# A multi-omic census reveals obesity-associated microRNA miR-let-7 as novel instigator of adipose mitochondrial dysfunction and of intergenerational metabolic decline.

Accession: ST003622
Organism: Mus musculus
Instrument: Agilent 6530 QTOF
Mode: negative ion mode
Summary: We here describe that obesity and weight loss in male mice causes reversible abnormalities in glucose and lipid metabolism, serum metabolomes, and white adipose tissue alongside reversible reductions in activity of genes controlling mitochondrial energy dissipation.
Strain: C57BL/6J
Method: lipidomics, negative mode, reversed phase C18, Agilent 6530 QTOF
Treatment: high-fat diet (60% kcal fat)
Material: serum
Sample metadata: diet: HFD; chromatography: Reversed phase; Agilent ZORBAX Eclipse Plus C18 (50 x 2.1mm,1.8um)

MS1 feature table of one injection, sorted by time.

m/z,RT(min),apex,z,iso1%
511.229,2.77,1.3e3,-,-
555.255,2.77,1.2e3,-,-
1041.669,2.77,1.2e3,-,-
847.240,2.77,1.2e3,-,-
541.220,2.77,1.1e3,-,-
459.218,2.78,2.6e3,1,27
883.676,2.78,2.4e3,1,71
965.677,2.78,2.2e3,1,63
375.219,2.78,2.1e3,-,-
875.465,2.78,1.8e3,-,-
931.676,2.78,1.7e3,1,72
1047.682,2.78,1.3e3,1,68
433.335,2.78,1.2e3,-,-
959.660,2.78,1.2e3,-,-
985.457,2.78,1.2e3,-,-
740.521,2.78,1.1e3,-,-
573.245,2.78,3.3e3,1,42
903.453,2.78,2.4e3,1,42
657.441,2.78,2.2e3,1,49
620.368,2.78,2.0e3,-,-
740.449,2.78,2.0e3,1,51
1013.674,2.78,1.9e3,1,57
909.467,2.78,1.7e3,-,-
503.253,2.78,1.6e3,-,-
485.222,2.78,1.5e3,-,-
395.225,2.78,1.3e3,-,-
787.451,2.78,1.2e3,1,58
845.448,2.78,1.1e3,-,-
677.455,2.79,3.4e3,1,48
412.216,2.79,2.7e3,1,39
759.459,2.79,1.6e3,-,-
441.253,2.79,1.6e3,-,-
765.234,2.79,1.5e3,-,-
655.244,2.79,1.4e3,-,-
545.216,2.79,1.2e3,-,-
735.461,2.80,3.0e3,-,-
469.260,2.80,2.1e3,-,-
907.674,2.80,1.6e3,1,61
989.677,2.80,1.4e3,-,-
763.449,2.80,1.3e3,-,-
365.224,2.80,1.2e3,-,-
433.330,2.80,1.2e3,-,-
495.369,2.80,1.2e3,-,-
401.214,2.81,2.5e3,-,-
415.303,2.81,2.3e3,-,-
851.468,2.81,1.5e3,1,53
521.227,2.81,1.4e3,-,-
567.228,2.81,1.2e3,-,-
386.324,2.82,3.2e3,-,-
461.224,2.82,2.5e3,-,-
543.227,2.82,2.1e3,1,35
625.229,2.82,1.3e3,-,-
644.367,2.82,1.3e3,-,-
371.225,2.83,1.9e3,-,-
631.247,2.83,1.9e3,-,-
300.011,2.83,1.3e3,-,-
668.410,2.83,1.2e3,-,-
707.231,2.83,1.1e3,-,-
197.054,2.84,1.7e3,-,-
665.426,2.84,1.6e3,-,-
729.458,2.84,1.5e3,1,45
253.035,2.84,1.4e3,-,-
121.034,2.84,1.3e3,-,-
381.235,2.84,1.3e3,-,-
763.537,2.85,1.9e3,1,42
421.161,2.86,3.0e3,-,-
431.237,2.86,1.6e3,-,-
352.218,2.86,1.2e3,-,-
255.016,2.86,1.1e3,-,-
656.888,2.86,1.1e3,-,-
319.237,2.87,1.2e3,-,-
216.938,2.87,1.1e3,-,-
397.233,2.88,1.8e3,-,-
291.208,2.88,1.7e3,-,-
479.376,2.88,1.7e3,-,-
158.942,2.88,1.4e3,-,-
493.339,2.88,1.3e3,-,-
423.153,2.89,1.8e3,-,-
146.975,2.89,1.1e3,-,-
171.103,2.89,1.1e3,-,-
113.075,2.90,3.1e3,-,-
269.250,2.90,2.7e3,1,19
636.427,2.90,1.2e3,1,49
448.177,2.91,1.1e3,-,-
138.024,2.92,1.6e3,-,-
475.214,2.92,1.4e3,-,-
456.998,2.92,1.3e3,-,-
709.021,2.92,1.2e3,-,-
508.358,2.93,1.9e3,-,-
633.035,2.93,1.2e3,-,-
217.126,2.94,1.8e3,-,-
160.979,2.94,1.1e3,-,-
378.103,2.94,1.1e3,-,-
687.416,2.96,2.2e3,1,46
225.013,2.96,1.5e3,-,-
621.005,2.96,1.2e3,-,-
325.188,2.97,1.3e3,-,-
415.309,2.97,1.8e3,-,-
276.996,2.98,2.9e3,-,-
363.252,2.98,1.7e3,-,-
624.392,2.98,1.1e3,1,62
685.436,2.99,1.9e3,1,61
639.455,2.99,1.3e3,-,-
487.231,3.00,1.9e3,1,47
338.389,3.00,1.5e3,-,-
735.469,3.00,1.4e3,-,-
352.224,3.00,1.4e3,-,-
377.096,3.00,1.2e3,-,-
493.259,3.01,2.9e3,1,36
323.223,3.01,2.8e3,-,-
596.369,3.01,1.9e3,-,-
449.253,3.01,1.7e3,1,37
555.221,3.01,1.6e3,-,-
340.129,3.01,1.6e3,-,-
422.219,3.01,1.6e3,-,-
395.203,3.01,1.3e3,-,-
599.228,3.01,1.1e3,-,-
435.216,3.02,3.4e3,1,34
773.452,3.02,3.3e3,1,55
473.215,3.02,3.0e3,-,-
341.114,3.02,2.8e3,-,-
893.680,3.02,2.8e3,1,60
609.444,3.02,2.8e3,-,-
861.469,3.02,2.5e3,1,60
351.228,3.02,2.5e3,-,-
811.677,3.02,2.3e3,1,56
1176.234,3.02,2.2e3,1,52
517.219,3.02,2.1e3,-,-
479.255,3.02,2.1e3,-,-
975.681,3.02,2.0e3,1,61
422.137,3.02,2.0e3,-,-
607.471,3.02,2.0e3,1,47
689.471,3.02,1.9e3,1,55
969.665,3.02,1.7e3,1,61
943.477,3.02,1.6e3,1,47
531.261,3.02,1.5e3,-,-
417.231,3.02,1.4e3,-,-
375.187,3.02,1.4e3,-,-
887.660,3.02,1.4e3,1,50
713.439,3.02,1.3e3,-,-
1019.455,3.02,1.2e3,-,-
735.221,3.02,1.2e3,-,-
381.233,3.02,1.1e3,-,-
224.029,3.02,2.6e3,-,-
313.195,3.02,2.5e3,1,24
397.248,3.02,2.5e3,-,-
405.228,3.02,2.1e3,1,33
937.455,3.02,1.9e3,1,45
454.123,3.02,1.7e3,-,-
1051.668,3.02,1.5e3,1,83
597.368,3.02,1.5e3,-,-
1057.683,3.02,1.4e3,1,62
531.255,3.02,1.4e3,-,-
943.469,3.02,1.3e3,1,57
257.372,3.02,1.3e3,-,-
569.236,3.02,1.3e3,-,-
477.205,3.02,1.2e3,-,-
610.434,3.02,1.1e3,-,-
116.976,3.03,2.7e3,-,-
641.424,3.03,2.5e3,-,-
823.239,3.03,1.6e3,1,42
335.039,3.03,1.6e3,-,-
473.279,3.03,1.5e3,-,-
341.217,3.03,1.5e3,-,-
403.125,3.03,1.3e3,-,-
319.243,3.03,1.3e3,-,-
653.217,3.03,1.1e3,-,-
276.996,3.04,2.9e3,-,-
741.237,3.04,2.3e3,1,35
300.014,3.04,1.1e3,-,-
747.253,3.05,2.0e3,-,-
750.534,3.05,1.8e3,-,-
155.005,3.05,1.7e3,-,-
181.078,3.05,1.3e3,-,-
430.160,3.06,1.4e3,-,-
583.469,3.07,1.5e3,1,46
209.009,3.07,1.4e3,-,-
469.259,3.07,2.6e3,1,34
171.104,3.07,1.4e3,-,-
819.525,3.07,1.2e3,1,57
381.236,3.07,1.2e3,-,-
309.184,3.08,2.8e3,-,-
465.306,3.08,1.6e3,-,-
417.324,3.09,3.0e3,1,29
283.039,3.09,1.5e3,-,-
655.422,3.09,1.2e3,-,-
219.011,3.09,1.1e3,-,-
588.433,3.10,2.7e3,1,36
551.034,3.10,2.0e3,-,-
242.180,3.10,1.8e3,-,-
388.034,3.10,1.3e3,-,-
627.020,3.11,2.0e3,-,-
160.980,3.11,1.3e3,-,-
311.174,3.12,1.5e3,-,-
101.937,3.12,1.4e3,-,-
374.994,3.12,1.3e3,-,-
293.245,3.12,1.2e3,-,-
759.503,3.12,1.5e3,-,-
158.942,3.12,1.4e3,-,-
293.250,3.13,1.5e3,-,-
